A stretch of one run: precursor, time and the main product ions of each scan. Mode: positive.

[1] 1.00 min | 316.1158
mass  RA
260.0569  1.00
163.1179  0.51
58.0434  0.47
192.0955  0.45
258.0667  0.43
260.7948  0.42
197.0846  0.41
115.0568  0.39
160.9332  0.39
316.1188  0.39
202.0444  0.36
260.1010  0.35
196.8360  0.33
217.0324  0.29
59.9837  0.27
270.8836  0.25

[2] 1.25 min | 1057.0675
mass  RA
943.9885  1.00
944.9990  0.98
136.0746  0.83
790.6309  0.60
626.6823  0.49
743.0165  0.36
816.7776  0.30
774.7170  0.29
852.6407  0.28
949.2440  0.28
645.7640  0.27
706.9684  0.27
757.6385  0.24
882.9584  0.20
946.2416  0.17
751.2150  0.16
649.0913  0.14
943.6230  0.14

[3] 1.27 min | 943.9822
mass  RA
943.9954  1.00
107.9642  0.31
510.7618  0.31
310.9451  0.29
165.0470  0.23
644.6827  0.23
469.0091  0.20
718.8624  0.19
437.8751  0.18
603.9824  0.18
782.8884  0.18
535.7738  0.16
593.8170  0.16
497.7648  0.15
924.2935  0.14
467.0327  0.14
572.6729  0.12

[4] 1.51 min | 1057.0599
mass  RA
943.9634  1.00
943.9885  0.52
235.1037  0.40
1039.9287  0.38
748.6694  0.31
944.0563  0.30
554.8846  0.28
634.5843  0.27
839.6083  0.25
945.0086  0.23
947.2641  0.22
673.1016  0.21
749.0889  0.20
906.6597  0.20
954.4572  0.17
914.9250  0.16
518.1286  0.12
615.7783  0.12
136.9394  0.09
524.5910  0.05

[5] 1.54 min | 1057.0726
mass  RA
943.9883  1.00
136.0744  0.47
735.6895  0.28
559.9179  0.25
187.0558  0.23
421.8807  0.23
945.4344  0.23
944.0886  0.22
945.0063  0.22
650.7410  0.20
853.9205  0.20
924.9289  0.18
944.9849  0.16
626.7576  0.15
943.7523  0.12
757.6174  0.11
902.4764  0.09
858.9706  0.07
944.2904  0.05

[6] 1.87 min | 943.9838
mass  RA
943.9943  1.00
446.8633  0.51
580.8330  0.51
483.7664  0.46
152.0456  0.43
559.7774  0.41
602.7708  0.39
861.2424  0.38
645.7149  0.37
136.0677  0.33
768.7086  0.33
377.3483  0.30
680.7363  0.30
649.7978  0.29
691.7533  0.28
301.2064  0.27
823.8711  0.26
743.6368  0.24
731.5394  0.23
809.7413  0.22
709.6185  0.18
785.1520  0.17

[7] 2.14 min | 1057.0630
mass  RA
944.0046  1.00
944.9962  0.43
136.0795  0.42
217.0616  0.35
752.3234  0.33
923.4705  0.30
616.6979  0.29
792.0087  0.28
895.2081  0.28
677.9649  0.27
925.5765  0.26
719.8231  0.24
411.8555  0.21
633.3721  0.21
849.1635  0.21
393.9229  0.19
561.4306  0.16
763.0175  0.16
688.9805  0.15
732.7123  0.11
949.4286  0.05
1039.9167  0.05

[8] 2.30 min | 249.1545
mass  RA
136.0688  1.00
162.9216  0.26
110.9525  0.25
141.0201  0.22
203.8821  0.20
110.0820  0.19
140.9539  0.16
163.1529  0.12
104.9497  0.08
114.9630  0.05

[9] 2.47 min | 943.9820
mass  RA
943.9839  1.00
226.9572  0.39
416.8714  0.39
825.9165  0.36
828.5956  0.33
442.4726  0.31
716.7241  0.26
729.0858  0.25
880.1227  0.24
805.6053  0.22
566.8721  0.21
626.9819  0.21
809.4344  0.21
847.3958  0.19
474.7551  0.16
503.9698  0.16
806.5773  0.16
331.8194  0.13
330.2803  0.10

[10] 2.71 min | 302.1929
mass  RA
123.1146  1.00
102.0929  0.82
201.0919  0.50
110.0964  0.48
124.1205  0.45
166.0765  0.45
141.0033  0.43
184.1706  0.42
183.9438  0.36
174.0521  0.20
227.8816  0.17
128.1079  0.16

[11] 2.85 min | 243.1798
mass  RA
102.0914  1.00
123.1180  0.23
128.1085  0.10
81.9960  0.07
124.1318  0.07
134.9764  0.07
105.0333  0.07
140.9917  0.06
166.1563  0.06
103.0943  0.06
185.1717  0.06
72.0819  0.05
184.1770  0.05
239.1068  0.05
98.8941  0.05
121.1014  0.05
95.0876  0.05
135.0943  0.05
104.0951  0.05

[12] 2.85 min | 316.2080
mass  RA
159.0626  1.00
216.1241  0.78
176.0898  0.61
217.1323  0.60
99.0426  0.50
122.1132  0.49
124.0874  0.49
135.1152  0.48
172.9984  0.47
260.8593  0.46
272.0513  0.46
116.0389  0.42
197.0904  0.41
260.0536  0.41
115.0420  0.39
295.1951  0.39
150.9309  0.38
116.1057  0.37
165.0242  0.36
219.8861  0.35
205.9676  0.34
264.9255  0.33
133.8411  0.32
203.9019  0.27
258.7548  0.21
123.1227  0.17
260.8818  0.17
294.9182  0.05

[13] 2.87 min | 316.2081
mass  RA
99.0438  1.00
216.1179  0.95
115.0389  0.46
159.0629  0.40
256.9204  0.33
160.0719  0.32
272.8924  0.32
103.0943  0.31
107.0481  0.31
123.1186  0.31
159.0905  0.30
116.0432  0.29
102.1056  0.29
164.0057  0.29
272.9352  0.29
145.0740  0.28
165.0294  0.28
236.0941  0.27
169.0836  0.27
172.0887  0.26
177.1091  0.26
154.0129  0.26
260.0500  0.26
129.9326  0.25
176.0963  0.25
95.0838  0.25
167.1327  0.24
220.1194  0.24
300.1642  0.23
142.0667  0.22
127.0628  0.22
144.0617  0.22
150.9554  0.22
102.0916  0.21
112.9975  0.21
238.1261  0.21

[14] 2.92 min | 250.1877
mass  RA
123.1189  1.00
116.1080  0.94
102.0910  0.88
128.1088  0.47
166.9679  0.38
198.1703  0.36
128.0833  0.32
44.9711  0.29
178.9280  0.28
142.1306  0.28
108.1008  0.27
239.2328  0.26
117.1112  0.25
198.9163  0.24
159.0426  0.24
166.1613  0.24
68.0751  0.23
95.0720  0.23
134.9462  0.21
149.0077  0.21
184.1670  0.21
216.9425  0.21
190.0870  0.19
180.8715  0.17
187.0264  0.17
118.1279  0.09
143.1695  0.09
125.0915  0.08
116.1589  0.05

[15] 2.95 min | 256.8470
mass  RA
102.0923  1.00
123.1178  0.87
145.0486  0.61
202.1052  0.57
128.1093  0.43
149.9910  0.25
174.8964  0.25
108.0967  0.25
168.0861  0.24
121.0971  0.24
123.0432  0.24
183.9090  0.24
94.0733  0.23
234.9548  0.22
101.9597  0.21
184.1683  0.20
156.0375  0.19
128.0586  0.18
185.0553  0.18
238.1199  0.18
171.1057  0.17
236.9573  0.17
101.0233  0.17
127.0336  0.17
167.0812  0.16
210.0265  0.12
167.9158  0.11
199.1018  0.10
124.9804  0.06

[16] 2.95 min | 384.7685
mass  RA
102.0919  1.00
257.1469  0.31
107.0892  0.30
101.8532  0.29
185.1744  0.26
240.9416  0.26
319.8423  0.25
282.1495  0.24
123.1127  0.22
124.1185  0.21
202.1049  0.20
203.1438  0.20
247.0694  0.19
327.2422  0.19
298.8690  0.16
195.9715  0.15
145.0452  0.15
228.1255  0.15
120.9963  0.13
184.1683  0.13
302.1917  0.05

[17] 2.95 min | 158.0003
mass  RA
156.0788  1.00
133.9770  0.57

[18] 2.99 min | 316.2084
mass  RA
152.1078  1.00
102.0933  0.50
195.0751  0.31
115.0420  0.26
128.1088  0.26
145.0138  0.26
123.1158  0.26
149.0635  0.26
179.9624  0.25
182.8737  0.24
124.1161  0.22
105.0576  0.22
108.0889  0.22
197.0482  0.22
240.9164  0.22
196.9002  0.21
215.8873  0.21
157.0009  0.21
103.0538  0.20
97.0774  0.19
143.8895  0.19
260.0543  0.19
168.1013  0.18
272.9216  0.18
201.8604  0.17
254.9236  0.17
300.0913  0.17
156.0969  0.16
202.1094  0.16
219.1073  0.15
146.9038  0.14
257.8044  0.13
258.0730  0.11
227.0922  0.10
154.1337  0.09

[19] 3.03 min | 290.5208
mass  RA
145.0472  1.00
141.0764  0.76
167.9875  0.57
144.0684  0.55
229.0366  0.49
143.0811  0.48
116.1094  0.47
150.0345  0.46
203.1092  0.45
124.1226  0.44
102.0921  0.43
126.0638  0.41
123.1186  0.40
204.1146  0.40
140.1489  0.38
202.0978  0.36
115.0502  0.35
184.1732  0.33
101.0270  0.32
144.8411  0.30
99.0443  0.29
159.9070  0.25
202.2563  0.14
172.0177  0.05

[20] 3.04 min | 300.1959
mass  RA
145.0489  1.00
116.1078  0.85
202.1053  0.73
143.0937  0.47
115.0381  0.38
99.0464  0.35
159.0675  0.35
117.1118  0.35
123.1125  0.25
238.9278  0.25
216.1201  0.25
112.9916  0.24
140.1489  0.23
82.9484  0.23
102.0918  0.22
236.8920  0.22
93.0527  0.21
156.8212  0.21
171.0636  0.21
245.1494  0.21
206.8793  0.19
115.1015  0.19
142.1245  0.19
144.1019  0.19
125.1225  0.18
138.1228  0.18
156.1017  0.18
95.0893  0.16
203.1106  0.16
165.0724  0.16
95.8887  0.15
226.1003  0.15
228.1520  0.15
169.0975  0.15

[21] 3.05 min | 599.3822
mass  RA
116.1084  1.00
102.0929  0.84
501.2385  0.62
401.3683  0.60
184.1726  0.58
474.8110  0.58
599.3858  0.58
446.0212  0.51
216.1328  0.50
489.7681  0.48
385.2759  0.46
286.1783  0.44
193.0813  0.42
386.2650  0.41
246.0187  0.39
285.1758  0.39
394.8871  0.37
485.2833  0.37
176.0903  0.36
415.2714  0.36
329.9654  0.31
373.2487  0.30
567.3787  0.30
324.2096  0.29
203.1149  0.28
147.0098  0.23
374.9117  0.18
412.1623  0.18
360.1684  0.16
360.2326  0.14
202.1063  0.10
360.2666  0.08

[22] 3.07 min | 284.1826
mass  RA
145.0491  1.00
202.1104  0.45
101.0371  0.27
143.0931  0.26
65.9908  0.23
123.1180  0.21
102.0898  0.20
99.0462  0.20
112.9973  0.17
105.0801  0.16
170.8608  0.16
101.0231  0.16
126.0527  0.16
284.1854  0.15
184.0950  0.15
146.9351  0.14
244.9306  0.14
245.1456  0.13
202.1489  0.12
180.9141  0.12
202.0697  0.10
227.1341  0.10
62.0372  0.09
104.9332  0.07
212.0965  0.07
128.0516  0.06

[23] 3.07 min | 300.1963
mass  RA
102.0901  1.00
159.0678  0.92
128.1067  0.55
123.1133  0.53
202.1040  0.46
145.0499  0.44
203.1080  0.40
228.1161  0.32
95.0991  0.32
99.0450  0.31
115.0413  0.29
215.8376  0.28
160.0702  0.27
162.0739  0.27
195.0333  0.27
216.1281  0.26
126.0549  0.24
121.1100  0.23
284.1921  0.23
78.1122  0.23
196.0074  0.23
103.0881  0.21
201.1258  0.21
166.0739  0.21
278.9320  0.21
202.8740  0.20
204.1603  0.19
231.0867  0.19
248.8962  0.17
102.1324  0.11
145.1696  0.11
53.0051  0.10
181.7960  0.08

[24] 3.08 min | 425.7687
mass  RA
202.1091  1.00
245.1566  0.64
285.1853  0.53
143.0931  0.47
338.6851  0.44
384.7373  0.43
185.8165  0.40
228.1281  0.39
123.1203  0.38
324.2206  0.37
203.1094  0.35
295.1878  0.35
363.2310  0.35
364.8792  0.35
286.9231  0.34
367.2554  0.33
195.0834  0.32
284.1921  0.31
207.1000  0.29
295.9269  0.29
227.1555  0.28
282.8783  0.28
186.0119  0.28
105.0637  0.27
130.9986  0.27
86.1104  0.26
203.0895  0.20
408.2202  0.20
241.1389  0.17
184.1301  0.16
202.1970  0.11
167.8639  0.08

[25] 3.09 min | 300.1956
mass  RA
102.0925  1.00
123.1172  0.87
202.1065  0.87
145.0493  0.59
99.0459  0.46
228.1274  0.26
140.1468  0.21
216.1243  0.21
115.0381  0.20
143.0909  0.18
129.9847  0.17
128.1103  0.16
180.0987  0.16
95.0876  0.16
99.0009  0.16
275.0104  0.15
89.9327  0.15
146.0502  0.14
80.9235  0.14
193.1341  0.14
126.0640  0.13
100.0414  0.13
101.0212  0.13
109.1068  0.13
110.0965  0.13
105.0700  0.13
159.0632  0.13
101.9536  0.12
166.0792  0.12
218.1363  0.12
185.1255  0.12
258.8795  0.11
186.0990  0.11
204.1064  0.11
113.0291  0.11
171.0379  0.11

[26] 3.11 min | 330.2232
mass  RA
116.1082  1.00
123.1165  0.40
204.8381  0.21
142.1255  0.19
117.1113  0.19
116.0379  0.16
115.0391  0.16
166.1538  0.16
48.0534  0.15
144.9422  0.15
163.0919  0.13
222.9367  0.13
177.0641  0.13
328.2007  0.13
124.8514  0.12
268.0611  0.12
204.8580  0.11
79.9543  0.10
124.1208  0.10
290.1660  0.09
264.8738  0.09
259.0944  0.08
273.1128  0.06

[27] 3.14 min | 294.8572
mass  RA
102.0918  1.00
202.1055  0.45
145.0503  0.25
206.1047  0.23
108.0946  0.22
123.1157  0.21
259.0815  0.20
99.0452  0.19
101.0233  0.19
159.0715  0.18
228.1465  0.18
147.0560  0.18
143.0934  0.17
203.1097  0.16
115.0398  0.16
191.8723  0.14
285.1899  0.14
228.1194  0.13
159.0252  0.13
216.1171  0.13
170.8844  0.12
249.0945  0.12
65.9198  0.12
226.9425  0.11
142.0738  0.10
176.1013  0.10
284.1892  0.10
162.0640  0.06
145.0715  0.05

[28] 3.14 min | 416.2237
mass  RA
216.1238  1.00
159.0667  0.50
217.1233  0.36
139.1097  0.28
284.1898  0.25
129.0425  0.21
243.1463  0.21
361.2541  0.21
99.0446  0.20
123.1167  0.20
202.1080  0.19
160.0660  0.18
102.0904  0.17
359.2067  0.17
220.9351  0.17
210.9013  0.16
210.9996  0.16
216.1567  0.15
278.8826  0.15
352.8748  0.13
118.1582  0.12
100.0454  0.11
232.2898  0.10
228.1164  0.08
301.1580  0.05
128.1126  0.04

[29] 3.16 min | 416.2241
mass  RA
202.1072  1.00
145.0463  0.68
228.1221  0.35
115.0399  0.34
216.1226  0.34
123.1156  0.30
160.0683  0.23
161.9295  0.20
116.0431  0.19
159.0642  0.19
99.0492  0.19
262.9463  0.19
286.8592  0.19
203.1113  0.18
242.1445  0.18
101.0234  0.17
234.8660  0.17
111.0991  0.17
147.0510  0.16
98.9870  0.15
217.1232  0.15
162.0790  0.14
374.2457  0.13
248.0931  0.13
283.8165  0.13
102.0905  0.13
118.0629  0.12
234.9514  0.12
287.8578  0.12
305.1672  0.12
133.0523  0.12
202.0782  0.11
309.2103  0.11
353.1100  0.10
103.1346  0.10
144.0591  0.10

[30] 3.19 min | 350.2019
mass  RA
202.1059  1.00
159.0625  0.40
143.0944  0.38
123.1173  0.37
146.9978  0.28
184.1295  0.24
121.9547  0.23
215.1130  0.23
57.9161  0.22
227.1380  0.21
115.0386  0.21
99.0420  0.19
115.0674  0.19
102.0908  0.19
156.1068  0.19
341.2319  0.19
170.0734  0.18
339.2310  0.18
159.0374  0.17
177.0028  0.16
213.8799  0.16
145.0491  0.15
194.0090  0.15
162.0815  0.15
184.0923  0.15
228.1160  0.15
265.0935  0.15
169.0962  0.15
127.1074  0.14
302.1877  0.14
239.0849  0.13
216.1241  0.13
106.1252  0.12
145.1888  0.06
206.1644  0.06
324.2134  0.05

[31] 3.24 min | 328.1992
mass  RA
99.0444  1.00
202.1054  0.63
115.0407  0.46
123.1247  0.43
276.1700  0.37
245.1394  0.37
325.2105  0.31
326.0078  0.31
171.9970  0.30
168.8893  0.28
216.1290  0.28
203.1009  0.26
238.8788  0.26
246.1469  0.26
225.1258  0.25
146.0462  0.25
285.2769  0.24
124.8445  0.22
124.0873  0.14

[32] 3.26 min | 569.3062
mass  RA
569.3133  1.00
307.1069  0.45
301.2163  0.33
386.7505  0.30
239.0911  0.30
222.9452  0.28
541.2285  0.28
525.1434  0.25
333.2022  0.23
365.8684  0.21
197.1236  0.20
430.9473  0.20
429.2302  0.18
550.7017  0.17
319.8845  0.16
492.0838  0.16
358.8668  0.14
483.3194  0.14
208.0894  0.12
484.6636  0.09
547.0692  0.08
552.7587  0.08

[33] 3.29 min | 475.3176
mass  RA
475.3245  1.00
341.8575  0.32
145.9958  0.31
242.9165  0.25
213.0572  0.24
209.0726  0.23
204.9746  0.23
276.0775  0.21
259.0845  0.18
473.3037  0.17
276.9281  0.16
429.2717  0.12
378.3810  0.09
241.8939  0.06

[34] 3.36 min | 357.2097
mass  RA
202.1072  1.00
143.0921  0.67
216.1207  0.37
135.0037  0.31
124.1179  0.30
140.0828  0.28
115.0395  0.26
232.2466  0.26
242.1379  0.26
159.0647  0.25
176.0929  0.25
324.2130  0.25
97.9854  0.24
110.1004  0.24
128.1055  0.23
123.1133  0.22
160.0603  0.21
222.0186  0.21
246.1497  0.21
140.9889  0.20
99.0423  0.20
99.9774  0.20
160.0681  0.20
286.1782  0.20
147.0508  0.19
268.1286  0.19
100.0411  0.19
219.1335  0.19
298.1974  0.19
328.8526  0.19
97.0793  0.18
101.0230  0.18
158.9344  0.18
161.0718  0.18
145.0495  0.16
203.1034  0.15

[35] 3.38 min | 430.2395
mass  RA
216.1237  1.00
159.0636  0.24
123.1156  0.20
216.1592  0.15
299.2263  0.15
99.0438  0.14
100.0452  0.14
120.1066  0.14
217.1273  0.14
244.9180  0.14
280.9433  0.13
339.9168  0.13
102.0942  0.12
377.0615  0.12
343.1758  0.11
147.0340  0.11
227.9116  0.10
329.9619  0.10
208.9687  0.09
100.9751  0.09
413.1449  0.08
296.8725  0.07
318.8208  0.07
52.0214  0.07
314.8458  0.07
336.8267  0.06
215.0808  0.05

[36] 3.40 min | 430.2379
mass  RA
159.0639  1.00
216.1220  0.94
115.0382  0.79
99.0434  0.40
102.0925  0.34
217.1265  0.27
216.1534  0.26
124.1205  0.23
202.1061  0.19
428.2368  0.19
116.0430  0.17
232.8995  0.17
115.0631  0.15
134.1058  0.15
128.1075  0.15
100.0532  0.14
50.0635  0.14
123.1181  0.14
238.9402  0.14
95.0855  0.14
160.0692  0.12
292.9147  0.12
175.1225  0.12
270.9194  0.12
323.2285  0.12
153.1123  0.11
313.1847  0.11
346.8247  0.11
129.8302  0.10
216.0803  0.10
294.8425  0.10
374.1801  0.10
56.9688  0.10
157.0881  0.10
298.1978  0.10
230.9051  0.10

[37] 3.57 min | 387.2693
mass  RA
205.1265  1.00
105.0820  0.60
178.1200  0.56
98.9730  0.48
149.0324  0.39
224.0994  0.38
206.1239  0.37
324.2130  0.37
282.9248  0.34
175.1249  0.33
197.0758  0.33
348.9403  0.32
367.1748  0.29
278.8253  0.26
284.1783  0.25
302.8589  0.18
193.1613  0.16
203.9439  0.11
205.2307  0.06

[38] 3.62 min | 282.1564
mass  RA
212.1069  1.00
120.0429  0.42
213.1109  0.17
118.0668  0.12
126.0091  0.09
197.0827  0.09
184.0878  0.07
168.0728  0.06
198.0916  0.06
190.9136  0.06
214.1215  0.05
196.0733  0.05
222.0339  0.05
91.0527  0.05
157.0756  0.05
199.1041  0.05
81.9778  0.05
224.1055  0.05
51.0712  0.05
166.0753  0.05
118.0217  0.04
170.0966  0.04
210.1241  0.04
142.0592  0.04
180.0839  0.04
184.1084  0.04
212.1437  0.04
90.0572  0.04
149.0148  0.04
152.0636  0.04
212.1659  0.04
223.0401  0.04

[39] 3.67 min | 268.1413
mass  RA
180.0792  1.00
266.1580  0.22
223.0762  0.17
213.1038  0.16
188.0182  0.15
150.1178  0.14
118.0760  0.13
45.9089  0.13
96.8620  0.13
161.0243  0.13
123.1182  0.12
173.1241  0.12
159.1005  0.12
168.0783  0.12
181.0885  0.11
138.9994  0.10
252.1541  0.09
90.0668  0.09
166.0870  0.04

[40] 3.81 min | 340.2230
mass  RA
188.1426  1.00
189.1441  0.16
256.9200  0.16
188.1729  0.15
295.0921  0.14
187.0096  0.12
274.9079  0.11
190.7790  0.09
273.0597  0.09
241.0308  0.09
306.8523  0.09
280.1367  0.08
224.9139  0.08

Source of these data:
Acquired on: maXis
Dose: 10 µM
Extract: methanol
Run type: standard
Title: NIH Pharmacologically Active Library
MassIVE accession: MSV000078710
